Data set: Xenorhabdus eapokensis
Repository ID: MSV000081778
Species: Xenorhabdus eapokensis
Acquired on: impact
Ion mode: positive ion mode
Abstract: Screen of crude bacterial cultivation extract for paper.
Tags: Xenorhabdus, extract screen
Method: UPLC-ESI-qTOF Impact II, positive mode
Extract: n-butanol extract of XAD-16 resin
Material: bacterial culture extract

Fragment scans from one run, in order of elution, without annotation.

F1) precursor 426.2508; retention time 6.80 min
strong (>30%): 229.154 157.133 86.096 426.251
medium (5-30%): 185.128 230.158 420.247 158.136 418.739 424.722
weak (<5%): 353.156 376.196 87.100 110.070 382.886 186.132 244.129 402.908

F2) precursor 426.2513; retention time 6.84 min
strong (>30%): 229.154 157.133 86.096 426.251
medium (5-30%): 185.128 230.157 158.136 420.247 418.739
weak (<5%): 376.195 110.071 87.099 424.723 420.915 342.237 129.102 186.132 410.725

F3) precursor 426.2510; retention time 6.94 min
strong (>30%): 229.154 157.133 86.096 426.250
medium (5-30%): 185.129 420.245 230.158 158.136 87.100 382.887 402.905 422.246 424.722
weak (<5%): 418.740 89.060 420.914 376.197 215.139

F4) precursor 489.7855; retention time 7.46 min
strong (>30%): 244.129
medium (5-30%): 147.077 229.154 245.132 227.102 133.086 116.070 426.234 129.101
weak (<5%): 89.059 408.225 169.134 197.128 489.782 327.169 120.080 86.096 84.080

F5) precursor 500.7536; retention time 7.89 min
strong (>30%): 230.114 229.155
medium (5-30%): 86.097 232.119 213.087 215.139 231.117 169.134 337.222 343.165 183.149 353.150 136.076 365.218 155.082 371.160 217.097
weak (<5%): 297.156

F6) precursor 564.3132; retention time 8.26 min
strong (>30%): 215.139
medium (5-30%): 362.197 361.195 216.142 430.717 316.186 360.190 89.060 229.156 555.309 537.298 230.115
weak (<5%): 564.314 86.096 363.201 177.111 133.087 263.139

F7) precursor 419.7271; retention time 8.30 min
strong (>30%): 230.113
medium (5-30%): 337.223 365.218 155.082 183.149 217.133 213.087 252.134 245.128 231.117 399.202 133.061 338.226
weak (<5%): 86.096 240.171 366.221 400.205

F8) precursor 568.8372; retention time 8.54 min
strong (>30%): 230.113
medium (5-30%): 231.118 568.838 468.246
weak (<5%): 226.119 129.102 213.088 439.730 228.170 339.203 326.208 86.096 440.232 329.182 133.060 215.140 235.143

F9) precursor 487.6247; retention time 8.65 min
strong (>30%): 215.139 157.133 229.154 86.097 185.128
medium (5-30%): 216.142 263.139 483.790 483.288 474.784 158.137 211.144 484.290 256.167 475.282 442.238 230.157 316.188

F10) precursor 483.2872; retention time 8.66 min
strong (>30%): 215.139
medium (5-30%): 86.097 211.144 216.142 157.133 183.149 316.186 229.155 474.283 308.197 376.221 417.739
weak (<5%): 483.289 185.128 474.782 418.241 409.244 479.281

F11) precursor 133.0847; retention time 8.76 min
strong (>30%): 77.039 103.055
medium (5-30%): 105.045 95.049 78.998 120.046 86.098 130.068
weak (<5%): 75.022

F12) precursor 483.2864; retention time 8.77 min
strong (>30%): 215.139
medium (5-30%): 211.144 216.142 183.149 474.281 86.097 316.186 479.282 417.739
weak (<5%): 483.287 308.197 474.782 367.216 409.246 391.233 376.222 169.133 415.742

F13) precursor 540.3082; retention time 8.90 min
strong (>30%): 215.139 200.139
medium (5-30%): 228.134 417.740 216.141 86.096 316.186 308.196 201.142 426.744 418.240
weak (<5%): 183.113 409.242 155.117 537.303 427.246 211.143 229.137

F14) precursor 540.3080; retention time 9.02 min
strong (>30%): 215.139 200.139
medium (5-30%): 228.134 216.142 86.096 316.186 417.738 418.239 201.143 308.196 426.745 537.301 183.112
weak (<5%): 166.086 155.117 263.140 409.244 427.247

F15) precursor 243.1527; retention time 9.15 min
strong (>30%): 212.107
medium (5-30%): 213.111 136.039 135.032 183.067 184.074 107.037 121.053 144.082 120.081
weak (<5%): 79.055 185.079 197.084 226.122 105.069 214.114 77.039 154.074

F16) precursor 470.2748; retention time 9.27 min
strong (>30%): 229.155 182.190 470.274
medium (5-30%): 404.727 342.202 230.158 405.228 183.193 155.082 390.731 356.200 342.704
weak (<5%): 127.087 410.251 467.272 405.729 391.230 331.194

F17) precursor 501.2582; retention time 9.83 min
strong (>30%): 230.114
medium (5-30%): 337.224 231.117 213.087 263.139 365.218 183.149
weak (<5%): 133.060 261.124 86.096 229.155 89.060 252.135 120.081 155.080 501.258 233.128 116.071

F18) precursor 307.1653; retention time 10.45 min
strong (>30%): 136.039
medium (5-30%): 215.082 146.023 164.035 133.032 178.159 307.165 233.092 108.044 98.060 80.050 188.094 137.042
weak (<5%): 189.102 234.185 187.086 87.026 216.084

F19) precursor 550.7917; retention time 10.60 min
strong (>30%): 230.113
medium (5-30%): 365.218 235.144 337.223 231.116 263.139 136.076 419.727 213.086 245.128
weak (<5%): 217.133 360.190 133.060 366.221 183.149 252.134 155.081 420.228

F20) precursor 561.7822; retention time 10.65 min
strong (>30%): 430.718 230.114 235.144 431.219 136.076 263.139
medium (5-30%): 217.133 561.783 245.128 431.721 365.217 558.291 512.251 236.147 360.191 231.116 337.221 558.795

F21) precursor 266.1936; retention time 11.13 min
strong (>30%): 89.042 169.076
medium (5-30%): 266.194 170.080 130.066
weak (<5%): 115.054 91.038 168.068 90.045 178.159 143.073 148.112

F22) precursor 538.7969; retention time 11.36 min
strong (>30%): 538.797 89.060 166.090 133.086 144.077 188.103 535.817 527.305 177.112
medium (5-30%): 536.319 232.129 210.116 527.806 254.142 535.287 276.157 528.307 536.820

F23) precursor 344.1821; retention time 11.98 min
strong (>30%): 136.040 213.102 146.024 231.076
medium (5-30%): 303.112 203.081 263.082 163.049 330.126 108.044 118.028 185.107 261.065 279.078 80.049 232.079
weak (<5%): 214.106 86.060

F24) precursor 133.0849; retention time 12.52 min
strong (>30%): 77.039 130.065
medium (5-30%): 103.054 105.045 117.057 78.041 106.064 128.049 95.049
weak (<5%): 75.023 91.056 79.054 89.040 80.048 84.083 126.998

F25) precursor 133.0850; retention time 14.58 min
strong (>30%): 77.040 103.054
medium (5-30%): 121.090 92.050 84.083 130.062 89.931 119.037
weak (<5%): 90.976

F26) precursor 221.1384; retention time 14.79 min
strong (>30%): 149.023
medium (5-30%): 105.070 219.180 173.131 91.053 123.117 137.095 120.084 130.067 177.070 200.068 121.102 206.083 148.076 163.145 183.104 203.143 122.060
